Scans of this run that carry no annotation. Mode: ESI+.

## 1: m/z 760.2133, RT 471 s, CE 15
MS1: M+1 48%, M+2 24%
147.065 20
149.043 13
207.032 22
221.084 34
222.084 25
266.996 22
281.049 100
282.050 48
283.048 27
284.045 11
326.963 16
328.965 12
341.016 41
342.017 15
343.014 13
355.070 19
356.071 12
415.032 14
417.034 15
430.089 26
505.106 11
760.223 24

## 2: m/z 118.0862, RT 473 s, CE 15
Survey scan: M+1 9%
118.087 100

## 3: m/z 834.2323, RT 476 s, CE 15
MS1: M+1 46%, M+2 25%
147.068 13
207.031 17
221.084 55
222.084 12
223.086 12
266.997 18
268.000 17
281.043 20
281.049 47
282.047 18
341.018 25
342.012 13
343.013 12
355.068 100
356.069 82
357.061 30
357.071 28
379.814 11
415.035 11
429.087 16
784.210 11
834.235 27

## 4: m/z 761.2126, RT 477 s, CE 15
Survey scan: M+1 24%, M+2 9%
147.064 25
182.092 18
207.032 27
209.025 15
221.084 44
281.050 100
282.051 83
283.049 99
299.061 17
328.960 28
341.014 39
342.013 19
343.015 38
355.067 27
356.067 39
357.067 23
417.033 27
429.081 18
430.085 16
431.089 20
505.106 27
761.218 17

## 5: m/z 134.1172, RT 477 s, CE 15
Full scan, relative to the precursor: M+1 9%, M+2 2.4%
134.073 26
134.117 100

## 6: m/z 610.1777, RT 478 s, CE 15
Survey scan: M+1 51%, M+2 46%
134.087 13
147.069 20
207.030 12
221.085 47
222.083 13
266.998 78
267.995 9
268.004 8
281.048 32
282.050 12
284.054 8
326.965 15
333.172 8
341.014 8
355.070 100
356.070 10
356.085 18
357.064 10
400.983 13
416.028 11
421.840 8
566.215 16

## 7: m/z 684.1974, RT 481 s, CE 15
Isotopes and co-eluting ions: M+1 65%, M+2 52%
147.067 16
207.033 30
208.031 10
221.084 22
222.085 8
266.998 22
267.998 10
281.050 31
282.052 7
324.983 14
341.015 100
342.019 25
343.012 8
355.068 34
400.979 11
401.985 6
429.086 34
430.081 6
430.092 6
431.079 13
431.089 6
684.189 13

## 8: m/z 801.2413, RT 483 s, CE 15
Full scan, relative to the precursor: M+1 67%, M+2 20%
160.899 26
176.878 100
179.086 22
283.046 41
312.252 41
334.778 30
351.235 27
354.226 50
372.224 33
463.086 25
584.178 23
588.058 31
593.831 26
622.666 38
624.354 80
646.396 27
660.390 23
699.389 28
704.688 30
750.292 23
768.349 27
768.482 26

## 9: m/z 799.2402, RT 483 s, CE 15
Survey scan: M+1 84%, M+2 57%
141.084 32
178.118 34
184.073 45
254.095 31
336.112 34
391.133 37
410.918 38
418.130 31
460.412 87
475.380 29
483.364 31
510.412 43
515.351 33
524.450 65
535.701 40
605.324 31
634.324 39
692.457 100
696.948 51
760.494 36
774.411 36
797.587 56

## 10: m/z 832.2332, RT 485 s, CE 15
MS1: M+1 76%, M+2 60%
147.066 18
207.032 15
221.083 44
222.085 9
266.995 10
267.002 9
281.049 60
282.050 17
283.051 9
326.963 8
341.015 33
355.068 100
356.068 21
356.076 8
357.066 21
400.977 9
400.986 7
415.035 9
429.086 17
503.105 7
832.223 9
832.242 13

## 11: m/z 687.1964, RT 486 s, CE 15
147.065 29
187.072 19
207.025 20
221.082 43
222.084 50
223.083 30
267.001 30
281.051 50
324.981 19
341.016 68
342.015 91
343.013 100
344.017 40
355.070 22
357.060 34
416.034 33
431.079 25
432.085 25
492.415 19
536.067 22
687.194 57
687.204 28

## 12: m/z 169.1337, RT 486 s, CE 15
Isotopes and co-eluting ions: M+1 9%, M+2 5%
113.116 53
151.083 100
156.066 69
164.183 44
169.135 97

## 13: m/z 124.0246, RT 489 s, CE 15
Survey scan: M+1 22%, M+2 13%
110.319 100

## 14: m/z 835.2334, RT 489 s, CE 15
147.066 25
207.031 17
221.083 36
222.089 24
223.081 17
266.999 26
268.003 17
281.051 76
282.048 13
282.054 31
283.048 31
326.969 21
328.959 16
341.018 31
342.020 17
343.017 13
355.068 100
356.067 83
357.059 20
357.068 74
835.224 23
835.241 22

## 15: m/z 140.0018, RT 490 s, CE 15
103.871 100
106.808 17

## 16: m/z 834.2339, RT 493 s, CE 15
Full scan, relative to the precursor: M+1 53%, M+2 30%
147.066 33
207.031 15
221.084 64
222.084 15
266.998 22
268.997 11
281.050 77
282.047 21
283.046 31
326.965 18
327.965 12
341.017 33
342.017 31
355.067 100
356.070 67
357.066 57
358.066 16
416.034 14
417.034 13
429.087 13
431.080 10
834.240 24

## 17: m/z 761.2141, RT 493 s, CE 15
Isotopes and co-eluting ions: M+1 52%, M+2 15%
147.065 28
148.065 14
207.033 15
221.085 52
266.999 18
268.995 13
281.049 100
282.051 54
283.047 75
341.018 13
342.012 14
343.009 17
343.018 31
344.021 18
415.032 13
417.035 13
418.030 11
431.086 33
504.102 16
505.098 11
761.211 15
761.224 15

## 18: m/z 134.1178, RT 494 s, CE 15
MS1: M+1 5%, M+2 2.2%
107.049 100
134.115 57

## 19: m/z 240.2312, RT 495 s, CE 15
113.045 58
114.951 29
120.046 29
123.066 100
124.078 32
124.100 46
134.086 54
137.079 38
140.070 46
149.109 76
155.059 49
158.093 42
158.978 65
174.085 45
178.096 40
182.093 36
186.187 54
192.982 40
196.075 70
199.096 40
206.100 46
225.155 35

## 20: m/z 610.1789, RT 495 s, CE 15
112.895 12
147.065 17
191.003 18
221.084 31
222.083 24
234.858 10
266.999 26
268.994 14
281.047 100
283.044 12
342.011 10
354.112 11
355.068 69
356.068 43
386.037 15
400.979 16
401.979 12
415.036 15
421.743 14
498.222 16
500.189 10
607.011 11

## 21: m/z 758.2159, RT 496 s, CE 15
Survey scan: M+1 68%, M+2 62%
147.066 25
149.045 10
207.032 15
221.084 17
265.019 6
266.998 10
281.051 100
282.048 19
283.048 13
326.967 14
341.017 43
342.017 14
343.014 7
355.069 21
356.067 7
415.033 17
415.040 6
416.038 11
429.086 16
503.101 15
504.105 7
758.212 12

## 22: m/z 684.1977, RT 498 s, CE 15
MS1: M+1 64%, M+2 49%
147.065 18
148.066 8
207.033 37
208.032 13
221.082 52
221.087 25
222.085 15
225.043 10
266.998 40
281.051 30
324.983 17
341.016 100
342.017 41
343.014 26
355.067 43
357.059 9
359.028 8
402.981 9
429.086 96
430.086 36
431.081 17
684.198 20

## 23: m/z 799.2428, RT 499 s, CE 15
100.919 100
271.978 19
282.055 15
306.278 20
365.800 17
407.674 15
410.361 16
524.435 19
551.723 32
554.577 27
602.054 28
605.549 16
608.330 15
642.119 17
665.680 15
668.339 22
723.240 15
731.982 16
762.572 17
778.245 16
780.369 31
782.343 27

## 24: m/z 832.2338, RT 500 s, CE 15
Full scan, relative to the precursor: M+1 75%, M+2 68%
147.066 11
149.045 5
207.033 12
221.084 43
222.085 11
266.998 29
267.999 6
281.050 72
282.051 25
326.966 8
341.016 25
342.016 6
355.067 100
356.069 32
357.069 19
400.982 13
415.033 9
429.082 9
429.093 7
430.086 6
503.106 7
832.234 18

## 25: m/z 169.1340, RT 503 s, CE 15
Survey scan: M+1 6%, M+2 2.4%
109.078 80
110.061 100
110.099 31
123.042 64
151.086 58
154.062 45
169.137 65

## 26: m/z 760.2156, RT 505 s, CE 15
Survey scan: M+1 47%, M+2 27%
147.063 11
147.066 23
149.044 15
207.034 13
221.083 29
222.087 15
281.049 100
282.051 69
283.048 53
327.964 13
328.962 12
341.014 46
341.020 21
342.017 43
343.010 14
355.067 12
356.069 15
417.032 15
431.084 20
503.103 19
504.102 16
760.219 31

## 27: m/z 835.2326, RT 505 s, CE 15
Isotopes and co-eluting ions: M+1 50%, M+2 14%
147.065 17
149.060 14
207.032 23
209.029 12
221.083 32
222.085 23
223.081 27
266.999 17
267.996 18
268.998 28
281.050 69
282.051 34
283.046 50
284.046 11
341.018 17
342.017 36
343.013 35
355.067 50
356.069 47
357.067 100
431.088 11
835.236 19

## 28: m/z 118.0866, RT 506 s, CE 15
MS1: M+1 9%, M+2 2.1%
118.086 100

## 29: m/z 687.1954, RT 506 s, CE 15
208.031 52
221.083 32
223.079 37
268.000 58
281.050 44
341.013 63
342.019 52
343.011 98
343.019 37
344.013 40
355.069 100
357.067 46
397.225 39
402.977 39
430.087 37
431.081 58
431.093 45
432.078 35
432.090 28
470.223 28
491.052 58
571.639 33

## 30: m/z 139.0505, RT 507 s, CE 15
121.042 100
122.023 79

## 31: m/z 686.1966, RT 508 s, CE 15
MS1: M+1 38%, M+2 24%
147.064 32
149.045 34
207.032 66
221.085 93
222.085 19
266.998 51
268.995 38
281.050 42
282.049 19
341.015 100
342.015 71
343.017 78
344.012 22
344.024 21
355.068 31
357.071 25
429.085 30
430.087 79
431.083 52
432.079 23
640.865 22
686.195 43

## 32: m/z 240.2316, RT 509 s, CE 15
115.054 37
119.083 50
124.076 30
132.078 42
140.968 89
146.099 30
148.114 34
149.108 76
155.083 44
157.967 41
176.072 30
176.119 30
177.102 56
179.880 72
181.081 76
185.787 53
186.112 32
195.120 55
197.132 35
213.106 43
221.164 41
240.230 100

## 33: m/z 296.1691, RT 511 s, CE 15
136.076 22
140.069 21
149.069 22
150.130 78
163.056 21
163.089 21
176.128 35
189.137 21
192.145 22
196.132 45
197.138 22
199.836 38
207.027 33
248.986 45
249.988 41
250.988 31
252.930 21
267.042 30
280.175 21
281.045 55
282.995 25
296.168 100

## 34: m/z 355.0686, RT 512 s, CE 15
101.107 13
160.078 18
161.040 13
166.118 13
176.878 13
177.140 14
182.095 24
225.123 13
236.118 26
260.093 12
267.000 100
268.971 12
281.051 12
281.085 16
291.242 18
302.121 12
324.984 14
326.966 22
336.191 24
339.187 20
341.207 12
351.217 13

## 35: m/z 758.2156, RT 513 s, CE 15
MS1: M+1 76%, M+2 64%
147.065 18
149.045 6
207.031 16
221.084 27
266.997 9
281.050 100
282.051 21
283.048 11
324.986 7
326.965 13
327.963 6
341.017 48
342.016 8
343.013 6
355.068 18
415.033 19
416.036 8
429.087 15
430.087 8
503.105 17
504.101 7
758.216 13

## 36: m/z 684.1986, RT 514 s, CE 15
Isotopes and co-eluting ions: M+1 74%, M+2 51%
147.064 14
149.046 6
207.033 33
221.084 29
266.998 23
267.997 5
281.047 22
281.053 11
341.016 100
342.017 34
343.013 17
343.022 7
355.067 35
355.078 7
356.070 12
357.068 12
359.029 11
400.982 10
429.087 49
430.086 26
431.091 10
684.206 10

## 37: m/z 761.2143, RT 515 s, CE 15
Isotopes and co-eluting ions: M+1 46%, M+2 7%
147.066 30
207.033 14
208.032 14
221.084 39
222.083 13
223.080 12
281.050 100
282.050 56
283.044 27
283.051 40
283.058 12
326.966 17
327.967 19
341.016 23
342.015 25
343.011 18
344.022 12
417.031 13
429.089 16
431.088 18
505.108 35
761.214 18

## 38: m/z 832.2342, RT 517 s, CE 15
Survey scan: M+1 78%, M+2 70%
147.066 8
149.047 8
207.032 18
221.084 36
222.085 5
266.999 21
281.050 52
282.045 7
282.052 8
326.965 7
341.017 30
342.017 9
355.069 100
356.069 38
357.065 20
400.977 6
400.985 6
415.038 9
416.038 7
429.084 7
832.224 11
832.244 10

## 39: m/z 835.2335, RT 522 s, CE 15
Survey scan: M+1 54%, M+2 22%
114.154 15
207.031 34
221.084 63
222.084 26
266.999 49
269.002 19
281.047 36
281.054 37
282.049 53
283.048 68
341.018 37
343.015 35
344.014 16
353.183 15
355.067 96
356.068 41
357.066 100
357.076 32
358.067 18
402.979 19
431.086 22
835.235 31

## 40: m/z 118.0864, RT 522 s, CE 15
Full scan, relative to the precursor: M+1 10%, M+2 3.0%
105.470 100
118.086 62

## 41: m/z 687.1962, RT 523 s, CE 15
207.028 25
209.027 19
221.083 34
222.086 26
223.081 28
224.088 17
267.999 19
269.004 18
281.049 20
283.046 40
341.015 23
342.018 28
343.013 100
344.017 15
355.072 16
356.069 20
357.062 17
357.074 25
431.080 22
432.083 29
523.340 19
687.201 17

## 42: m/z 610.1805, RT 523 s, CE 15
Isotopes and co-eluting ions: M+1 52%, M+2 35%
149.044 13
221.081 27
221.087 32
259.067 10
266.022 10
266.997 54
267.999 29
269.002 11
269.975 10
281.050 70
283.042 13
285.008 11
355.068 100
356.070 33
357.066 13
400.980 12
400.989 22
401.982 17
402.982 10
471.290 10
477.972 10
554.955 10

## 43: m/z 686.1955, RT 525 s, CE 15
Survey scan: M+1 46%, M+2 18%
147.066 28
207.032 59
209.029 18
221.083 34
222.084 21
266.999 19
268.996 17
281.052 24
282.051 26
324.987 18
341.016 100
342.020 40
343.014 98
355.069 32
356.068 41
357.067 32
429.090 23
430.088 34
431.079 37
431.090 31
432.087 22
686.194 35

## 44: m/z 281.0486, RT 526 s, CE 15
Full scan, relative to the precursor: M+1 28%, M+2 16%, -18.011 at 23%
109.065 18
137.058 19
145.084 20
146.097 16
147.062 29
151.086 16
156.128 21
164.088 21
168.065 21
178.999 16
179.130 17
180.041 19
197.014 22
220.205 22
223.060 20
225.100 21
248.990 23
250.966 100
250.988 22
252.141 16
265.019 38
265.195 16

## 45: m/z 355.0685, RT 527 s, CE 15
127.057 34
144.067 52
156.083 38
156.988 44
172.132 39
177.126 31
179.118 30
181.171 42
182.099 61
182.122 35
206.020 40
214.143 51
240.135 31
250.966 44
256.188 34
267.999 38
281.048 44
291.179 32
308.948 35
324.984 45
336.194 100
350.284 38

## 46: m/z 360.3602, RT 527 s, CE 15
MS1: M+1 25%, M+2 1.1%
141.076 10
148.119 10
161.097 23
161.136 11
167.086 19
182.904 10
189.069 12
196.130 13
200.128 23
205.100 15
215.130 11
224.137 14
227.124 18
235.115 17
268.301 23
296.114 15
299.105 15
308.964 12
328.169 14
344.107 11
354.236 12
360.360 100

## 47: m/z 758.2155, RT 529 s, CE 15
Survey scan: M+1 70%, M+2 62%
147.066 26
149.046 10
207.032 20
221.084 24
266.998 15
281.050 100
282.051 28
283.049 15
326.964 14
341.017 48
342.015 9
343.012 10
355.068 23
415.036 18
416.035 8
429.084 15
430.088 9
431.091 6
503.104 16
504.104 8
505.105 8
758.217 15

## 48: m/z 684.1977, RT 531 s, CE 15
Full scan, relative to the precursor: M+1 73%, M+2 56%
147.065 18
207.030 15
207.035 10
221.084 41
225.043 9
266.997 31
281.049 18
283.047 10
326.983 10
341.017 100
342.017 38
343.008 13
343.017 13
355.066 39
355.073 12
356.069 18
359.027 18
400.984 9
429.088 51
430.088 24
431.089 12
684.197 22

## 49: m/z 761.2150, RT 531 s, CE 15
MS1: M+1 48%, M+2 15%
147.065 35
207.030 19
209.030 16
221.083 29
222.084 15
281.051 100
282.052 63
283.050 70
326.963 26
341.015 45
342.015 16
343.010 30
344.018 14
355.068 22
356.066 14
357.067 18
417.035 20
430.087 19
431.087 15
505.097 27
506.105 14
761.213 31

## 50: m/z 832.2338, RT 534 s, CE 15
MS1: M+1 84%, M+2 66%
147.065 15
207.031 12
208.036 6
221.084 47
222.087 9
223.082 5
266.998 27
281.050 67
282.049 16
283.047 9
326.963 9
341.015 29
342.014 6
355.068 100
356.069 31
357.066 20
400.977 6
415.036 9
416.039 6
429.086 10
503.107 6
832.232 22

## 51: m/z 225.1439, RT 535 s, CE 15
110.061 55
116.073 54
135.081 50
136.052 42
138.065 47
138.089 58
143.086 36
152.106 63
162.092 56
163.059 42
163.084 46
169.100 53
170.080 77
174.102 45
184.998 37
191.002 45
192.031 52
206.121 56
207.033 90
207.152 48
208.170 45
209.152 100

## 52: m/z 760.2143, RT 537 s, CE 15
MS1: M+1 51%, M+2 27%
147.065 19
207.030 16
221.085 35
223.080 12
266.999 14
281.049 100
282.051 66
283.045 24
283.051 37
326.964 14
341.017 39
342.016 28
343.014 27
355.067 21
415.031 22
416.037 16
429.082 14
430.083 13
503.105 17
504.106 21
505.102 17
760.213 32

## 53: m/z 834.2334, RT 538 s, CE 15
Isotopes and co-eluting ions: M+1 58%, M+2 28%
147.066 35
207.032 20
221.084 72
222.083 20
223.081 25
266.997 24
268.000 25
268.999 14
281.050 96
282.048 26
282.055 29
283.049 33
284.053 13
341.015 25
342.014 17
355.068 100
356.068 82
357.064 51
357.072 18
415.036 13
834.223 21
834.243 20

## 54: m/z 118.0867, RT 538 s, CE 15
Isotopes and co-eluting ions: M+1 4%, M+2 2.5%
118.069 100
118.085 85

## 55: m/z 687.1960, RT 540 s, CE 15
147.065 24
207.032 21
218.045 12
221.085 20
222.085 11
227.042 11
266.995 15
268.998 14
283.047 24
324.988 16
326.987 21
341.015 46
342.012 24
343.015 100
344.015 52
355.069 15
356.069 13
357.067 14
359.026 17
430.089 29
431.079 43
687.194 31

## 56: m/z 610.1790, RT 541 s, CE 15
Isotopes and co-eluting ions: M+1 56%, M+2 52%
111.057 10
147.067 14
221.083 44
222.080 11
223.079 13
248.984 10
266.998 64
267.998 16
281.048 44
282.052 14
285.007 9
355.068 100
356.070 22
357.062 13
400.980 19
401.981 17
412.324 12
432.722 9
534.272 9
558.227 10
597.220 14
610.183 13

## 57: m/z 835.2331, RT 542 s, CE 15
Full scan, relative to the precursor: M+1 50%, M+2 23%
207.032 11
221.083 61
222.086 17
223.081 13
267.002 23
267.999 10
268.996 18
281.050 67
282.052 33
283.047 33
341.014 26
342.018 21
343.013 18
355.067 100
356.069 43
357.066 58
358.066 23
415.040 11
417.029 12
505.107 11
583.305 12
835.236 18

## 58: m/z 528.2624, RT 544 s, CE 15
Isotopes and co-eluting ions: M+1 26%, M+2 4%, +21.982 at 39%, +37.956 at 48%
162.091 46
233.113 56
265.122 44
312.155 98
340.151 100
357.175 42
358.161 74
368.151 49
385.175 72
386.156 43
387.169 59
403.185 50
413.166 54
414.170 59
430.197 67
431.185 78
459.175 49
460.169 56
476.199 75
477.184 48
477.205 85
478.204 51

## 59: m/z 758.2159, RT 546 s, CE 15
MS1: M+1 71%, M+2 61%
147.066 22
149.045 5
207.032 22
221.084 25
222.086 6
266.997 9
281.050 100
282.050 25
283.050 8
326.962 14
341.016 38
342.017 12
343.014 8
355.067 18
415.036 17
416.032 9
429.087 17
430.086 7
503.105 15
504.105 8
505.101 7
758.217 18

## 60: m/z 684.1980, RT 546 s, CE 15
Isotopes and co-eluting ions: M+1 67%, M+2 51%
147.066 20
149.046 7
207.031 44
221.084 40
266.998 33
268.000 10
268.999 7
281.048 27
324.986 8
341.016 100
342.017 31
343.017 24
355.068 39
356.066 9
400.981 21
429.088 63
430.086 22
431.081 14
463.135 11
463.236 6
463.683 8
684.206 11

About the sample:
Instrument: Waters SYNAPT G2-S
